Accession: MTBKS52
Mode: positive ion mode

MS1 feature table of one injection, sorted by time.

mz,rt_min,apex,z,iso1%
536.231,4.52,5.5e1,-,-
566.160,4.52,3.3e1,-,-
715.138,4.53,5.7e1,-,-
654.133,4.53,2.0e1,-,-
111.019,4.54,3.4e1,-,-
186.959,4.54,2.4e1,-,-
211.100,4.57,1.7e1,-,-
112.016,4.57,1.7e1,-,-
759.206,4.58,3.2e1,-,-
302.210,4.59,5.6e1,-,-
316.229,4.59,4.1e1,-,-
143.114,4.59,2.6e1,-,-
632.347,4.59,2.2e1,-,-
171.115,4.59,2.0e1,-,-
461.773,4.60,6.7e1,-,-
235.180,4.60,1.5e1,-,-
163.133,4.61,3.3e1,-,-
613.163,4.61,1.7e1,-,-
756.324,4.63,2.3e1,-,-
369.121,4.64,5.0e1,-,-
554.227,4.64,4.2e1,-,-
137.062,4.65,6.0e1,-,-
789.215,4.68,6.6e1,-,-
540.247,4.68,6.4e1,-,-
313.143,4.68,5.9e1,-,-
596.182,4.68,5.0e1,-,-
318.190,4.69,3.8e1,-,-
589.199,4.70,1.6e1,-,-
113.966,4.72,4.7e1,-,-
736.401,4.73,3.2e1,-,-
316.049,4.73,3.2e1,-,-
754.261,4.73,2.6e1,-,-
437.992,4.74,2.0e1,-,-
186.962,4.74,3.4e1,-,-
448.103,4.74,3.2e1,-,-
907.272,4.74,1.9e1,-,-
699.393,4.74,1.8e1,-,-
344.258,4.76,5.6e1,-,-
552.312,4.77,2.0e1,-,-
325.102,4.78,1.5e1,-,-
578.161,4.79,4.6e1,-,-
130.970,4.79,4.3e1,-,-
498.263,4.79,2.5e1,-,-
478.103,4.79,1.7e1,-,-
787.206,4.79,3.8e1,-,-
128.952,4.80,3.7e1,-,-
596.168,4.80,3.5e1,-,-
759.042,4.82,2.4e1,-,-
112.017,4.82,1.6e1,-,-
678.084,4.84,3.9e1,-,-
165.050,4.84,3.6e1,-,-
428.072,4.84,2.9e1,-,-
855.142,4.85,5.6e1,-,-
795.143,4.85,3.0e1,-,-
429.079,4.85,1.6e1,-,-
1293.363,4.86,6.4e1,-,-
565.167,4.86,3.3e1,-,-
745.723,4.86,2.1e1,-,-
1264.358,4.87,5.2e1,-,-
1511.411,4.87,4.4e1,-,-
565.154,4.87,3.1e1,-,-
813.185,4.87,2.7e1,-,-
824.131,4.88,7.3e1,-,-
1594.361,4.88,5.0e1,1,119
827.149,4.88,3.0e1,-,-
414.073,4.88,1.8e1,-,-
786.223,4.88,1.7e1,-,-
770.206,4.89,7.0e1,-,-
797.671,4.89,3.9e1,-,-
729.357,4.89,1.5e1,-,-
625.180,4.90,5.5e1,-,-
579.063,4.90,2.1e1,-,-
626.296,4.91,3.2e1,-,-
463.128,4.92,7.1e1,-,-
348.077,4.92,4.3e1,-,-
851.266,4.93,5.7e1,-,-
596.163,4.94,4.2e1,-,-
225.079,4.95,6.5e1,-,-
594.274,4.95,5.6e1,-,-
580.171,4.96,3.2e1,-,-
401.157,4.96,2.1e1,-,-
319.047,4.96,2.0e1,-,-
373.131,4.96,2.5e1,-,-
182.191,4.97,7.4e1,-,-
548.046,4.97,1.7e1,-,-
495.131,4.98,7.0e1,-,-
578.171,4.98,4.7e1,-,-
690.215,4.99,3.9e1,-,-
102.092,4.99,1.7e1,-,-
113.964,5.00,4.2e1,-,-
757.211,5.00,2.4e1,-,-
189.094,5.02,6.5e1,-,-
158.005,5.03,1.9e1,-,-
701.173,5.04,4.0e1,-,-
112.017,5.04,2.0e1,-,-
237.116,5.05,3.6e1,-,-
111.020,5.06,4.2e1,-,-
128.954,5.06,4.1e1,-,-
596.286,5.06,5.5e1,-,-
341.142,5.06,3.3e1,-,-
130.968,5.07,5.1e1,-,-
141.960,5.10,4.9e1,-,-
145.050,5.10,3.3e1,-,-
373.137,5.10,1.8e1,-,-
163.062,5.11,5.0e1,-,-
463.157,5.12,4.9e1,-,-
838.741,5.12,3.8e1,-,-
318.033,5.12,4.8e1,-,-
378.236,5.12,2.1e1,-,-
533.174,5.12,1.8e1,-,-
351.073,5.13,6.4e1,-,-
551.179,5.14,4.4e1,-,-
875.264,5.14,2.6e1,-,-
393.207,5.15,6.8e1,-,-
552.268,5.15,5.6e1,1,42
336.189,5.17,4.6e1,-,-
655.195,5.17,4.5e1,-,-
655.181,5.18,4.7e1,-,-
111.019,5.18,3.9e1,-,-
607.174,5.18,3.2e1,-,-
111.982,5.18,1.7e1,-,-
112.960,5.19,1.7e1,-,-
477.294,5.20,7.1e1,-,-
315.232,5.20,5.0e1,-,-
520.200,5.20,3.8e1,-,-
619.235,5.20,2.2e1,-,-
937.248,5.20,1.5e1,-,-
433.119,5.21,7.5e1,-,-
341.141,5.21,2.7e1,-,-
182.981,5.21,1.7e1,-,-
357.138,5.22,5.4e1,-,-
191.147,5.22,4.1e1,-,-
112.015,5.22,1.8e1,-,-
351.074,5.23,4.8e1,-,-
778.269,5.23,3.7e1,-,-
515.149,5.23,1.5e1,-,-
123.042,5.24,2.9e1,-,-
186.958,5.25,2.1e1,-,-
891.181,5.26,4.4e1,-,-
538.245,5.28,2.8e1,-,-
1478.384,5.28,3.0e1,-,-
713.245,5.28,2.0e1,-,-
1499.382,5.28,1.5e1,-,-
495.632,5.29,3.5e1,-,-
330.076,5.29,2.6e1,-,-
898.112,5.29,1.8e1,-,-
757.206,5.30,5.7e1,-,-
1017.262,5.30,3.4e1,-,-
636.064,5.30,1.6e1,-,-
588.090,5.31,7.4e1,-,-
829.189,5.31,6.4e1,1,35
525.124,5.31,4.9e1,-,-
592.067,5.31,4.8e1,-,-
469.049,5.32,3.6e1,-,-
509.127,5.32,3.3e1,-,-
1035.306,5.32,2.2e1,-,-
771.220,5.33,3.2e1,-,-
507.122,5.34,6.0e1,-,-
845.217,5.34,4.3e1,-,-
191.141,5.34,6.8e1,-,-
416.273,5.34,3.1e1,-,-
402.251,5.34,1.5e1,-,-
133.102,5.35,6.6e1,-,-
149.134,5.35,4.6e1,-,-
1043.871,5.35,2.3e1,-,-
783.146,5.35,1.9e1,2,80
307.094,5.35,1.8e1,-,-
993.302,5.36,3.5e1,-,-
1043.516,5.36,1.8e1,-,-
130.968,5.39,5.0e1,-,-
837.278,5.39,3.7e1,-,-
186.958,5.40,2.5e1,-,-
867.278,5.40,2.3e1,-,-
835.265,5.41,6.2e1,1,53
479.126,5.41,3.4e1,-,-
347.081,5.41,2.4e1,-,-
520.239,5.42,6.8e1,-,-
141.962,5.42,5.0e1,-,-
149.026,5.45,1.8e1,-,-
113.965,5.45,6.6e1,-,-
156.969,5.45,1.6e1,-,-
491.119,5.46,5.0e1,-,-
110.017,5.46,1.7e1,-,-
392.261,5.47,5.9e1,-,-
283.159,5.47,4.8e1,-,-
128.953,5.48,4.5e1,-,-
509.150,5.49,5.1e1,-,-
741.214,5.49,2.8e1,-,-
112.016,5.49,2.7e1,-,-
834.245,5.50,4.8e1,-,-
829.214,5.50,4.1e1,-,-
772.218,5.51,2.5e1,-,-
479.124,5.51,1.7e1,-,-
930.176,5.51,1.6e1,-,-
963.282,5.52,2.8e1,-,-
177.054,5.52,1.8e1,-,-
158.003,5.52,1.6e1,-,-
653.189,5.53,3.3e1,-,-
654.220,5.53,1.8e1,-,-
514.152,5.54,4.4e1,-,-
492.129,5.54,3.3e1,-,-
711.180,5.54,2.4e1,-,-
790.144,5.55,3.2e1,-,-
285.173,5.56,2.4e1,-,-
715.195,5.56,5.5e1,1,35
836.276,5.56,4.9e1,-,-
186.959,5.59,3.8e1,-,-
401.164,5.62,3.0e1,-,-
468.241,5.63,4.7e1,-,-
111.990,5.63,2.3e1,-,-
249.115,5.65,5.1e1,-,-
141.964,5.66,5.6e1,-,-
551.144,5.67,3.3e1,-,-
154.998,5.68,1.6e1,-,-
130.966,5.69,4.4e1,-,-
771.238,5.69,2.8e1,-,-
659.167,5.70,7.5e1,-,-
741.208,5.71,3.7e1,-,-
515.259,5.71,2.4e1,-,-
671.200,5.72,4.8e1,-,-
711.194,5.72,3.4e1,-,-
773.248,5.73,4.7e1,-,-
769.401,5.75,1.8e1,-,-
456.242,5.76,2.9e1,-,-
986.337,5.77,1.9e1,-,-
414.053,5.78,2.2e1,-,-
613.311,5.79,3.1e1,-,-
130.969,5.80,4.1e1,-,-
128.954,5.81,4.6e1,-,-
659.176,5.82,3.0e1,-,-
1050.750,5.82,2.5e1,-,-
219.105,5.83,5.9e1,-,-
468.245,5.83,3.2e1,-,-
111.986,5.83,1.9e1,-,-
719.215,5.83,4.9e1,-,-
407.176,5.83,4.4e1,-,-
102.092,5.84,2.2e1,-,-
1314.832,5.85,2.3e1,-,-
925.163,5.87,4.9e1,-,-
1429.128,5.89,4.4e1,-,-
237.961,5.89,6.4e1,-,-
121.028,5.89,4.8e1,-,-
250.990,5.89,1.7e1,-,-
775.207,5.90,5.8e1,-,-
515.249,5.91,5.5e1,-,-
831.236,5.92,4.1e1,-,-
689.207,5.94,5.9e1,-,-
1025.444,5.94,2.9e1,-,-
1029.319,5.94,2.3e1,-,-
717.211,5.96,4.1e1,-,-
687.200,5.98,7.1e1,-,-
745.207,5.99,3.8e1,-,-
353.090,5.99,1.9e1,-,-
158.003,5.99,1.6e1,-,-
128.955,6.01,5.9e1,-,-
719.230,6.02,2.3e1,-,-
469.111,6.05,6.1e1,-,-
110.019,6.05,2.1e1,-,-
128.951,6.05,5.2e1,-,-
631.160,6.05,3.9e1,-,-
701.214,6.05,3.5e1,-,-
527.160,6.10,5.8e1,-,-
515.133,6.10,2.2e1,-,-
154.997,6.11,1.7e1,-,-
1209.550,6.12,1.8e1,-,-
711.199,6.13,1.7e1,-,-
110.021,6.16,1.7e1,-,-
111.984,6.16,1.6e1,-,-
797.271,6.16,1.5e1,-,-
141.960,6.20,5.7e1,-,-
478.143,6.21,3.2e1,-,-
169.978,6.22,1.7e1,-,-
761.238,6.22,1.6e1,-,-
823.346,6.22,4.4e1,1,70
558.164,6.22,4.3e1,-,-
128.954,6.23,5.2e1,-,-
659.195,6.24,2.5e1,-,-
796.254,6.24,2.1e1,-,-
690.220,6.27,5.0e1,-,-
1463.741,6.27,1.8e1,-,-
287.059,6.29,3.8e1,-,-
527.162,6.29,1.6e1,-,-
509.146,6.30,3.9e1,-,-
399.202,6.32,8.0e1,-,-
161.134,6.32,6.7e1,-,-
197.157,6.32,5.5e1,-,-
683.365,6.32,1.9e1,-,-
422.279,6.32,3.8e1,-,-
714.293,6.32,3.3e1,-,-
186.961,6.32,3.1e1,-,-
394.245,6.32,2.8e1,-,-
301.256,6.33,6.4e1,-,-
613.168,6.33,3.5e1,-,-
457.117,6.35,5.4e1,-,-
154.993,6.35,1.6e1,-,-
478.156,6.37,3.5e1,-,-
656.110,6.39,1.5e1,-,-
255.213,6.40,6.8e1,-,-
1579.484,6.40,4.7e1,-,-
600.339,6.40,4.2e1,-,-
808.226,6.40,4.2e1,-,-
832.155,6.40,4.1e1,-,-
743.213,6.40,3.4e1,-,-
575.186,6.40,2.6e1,-,-
818.202,6.40,2.2e1,-,-
574.173,6.40,2.1e1,-,-
110.019,6.40,1.9e1,-,-
555.152,6.40,1.7e1,-,-
779.240,6.41,7.2e1,-,-
807.203,6.41,6.8e1,-,-
1539.486,6.41,6.5e1,-,-
806.203,6.41,4.7e1,2,76
417.082,6.41,3.5e1,2,41
282.232,6.41,2.2e1,-,-
256.222,6.41,2.0e1,-,-
177.058,6.42,4.8e1,-,-
833.161,6.42,3.7e1,-,-
817.196,6.43,5.2e1,-,-
272.103,6.43,1.8e1,-,-
195.138,6.43,2.7e1,-,-
159.118,6.43,1.7e1,-,-
158.005,6.43,1.7e1,-,-
115.968,6.45,2.2e1,-,-
729.208,6.48,7.0e1,-,-
166.083,6.48,3.9e1,-,-
731.226,6.50,1.5e1,-,-
130.968,6.51,6.0e1,-,-
115.964,6.51,1.7e1,-,-
158.004,6.51,1.6e1,-,-
597.291,6.52,3.6e1,-,-
186.960,6.53,4.0e1,-,-
154.993,6.54,2.4e1,-,-
110.016,6.54,2.1e1,-,-
145.935,6.55,1.5e1,-,-
111.984,6.61,2.1e1,-,-
549.304,6.62,7.7e1,-,-
271.209,6.62,5.2e1,-,-
729.372,6.62,3.1e1,-,-
801.301,6.63,2.6e1,-,-
272.208,6.63,1.6e1,-,-
301.254,6.64,3.0e1,-,-
112.955,6.64,1.7e1,-,-
100.508,6.65,1.5e1,-,-
112.016,6.65,3.1e1,-,-
111.987,6.69,2.1e1,-,-
110.017,6.69,1.7e1,-,-
130.968,6.71,6.3e1,-,-
186.956,6.71,4.4e1,-,-
115.968,6.72,2.0e1,-,-
838.274,6.76,2.1e1,-,-
112.960,6.80,1.6e1,-,-
112.014,6.81,3.1e1,-,-
154.991,6.81,2.1e1,-,-
159.968,6.81,1.5e1,-,-
110.019,6.82,2.2e1,-,-
102.090,6.82,1.7e1,-,-
112.019,6.82,2.9e1,-,-
100.510,6.82,1.6e1,-,-
171.992,6.82,1.6e1,-,-
285.173,6.83,2.5e1,-,-
877.264,6.84,1.8e1,-,-
141.962,6.86,5.8e1,-,-
111.984,6.87,2.4e1,-,-
158.001,6.88,1.8e1,-,-
128.953,6.89,6.0e1,-,-
110.019,6.94,2.6e1,-,-
128.951,6.95,4.7e1,-,-
115.964,6.96,1.9e1,-,-
563.290,6.98,2.8e1,-,-
652.226,6.99,2.4e1,-,-
497.147,7.00,7.2e1,-,-
581.298,7.01,2.1e1,-,-
557.162,7.02,5.6e1,-,-
479.147,7.02,2.2e1,-,-
102.093,7.02,1.7e1,-,-
130.967,7.04,6.9e1,-,-
128.955,7.05,5.1e1,-,-
141.960,7.06,5.5e1,-,-
169.977,7.06,1.6e1,-,-
112.016,7.08,3.4e1,-,-
714.072,7.09,5.4e1,-,-
715.088,7.09,3.5e1,-,-
330.074,7.09,3.6e1,-,-
115.968,7.12,1.5e1,-,-
594.288,7.13,2.3e1,-,-
177.128,7.14,6.3e1,-,-
360.276,7.14,5.7e1,-,-
365.144,7.14,5.5e1,-,-
213.150,7.14,5.5e1,-,-
603.419,7.14,4.4e1,-,-
307.083,7.14,4.4e1,-,-
115.963,7.14,1.5e1,-,-
257.194,7.15,7.0e1,-,-
159.118,7.15,6.5e1,-,-
267.073,7.15,4.2e1,-,-
764.294,7.15,2.1e1,-,-
708.376,7.15,4.4e1,-,-
487.349,7.15,3.5e1,-,-
387.152,7.16,3.7e1,-,-
382.147,7.16,2.1e1,-,-
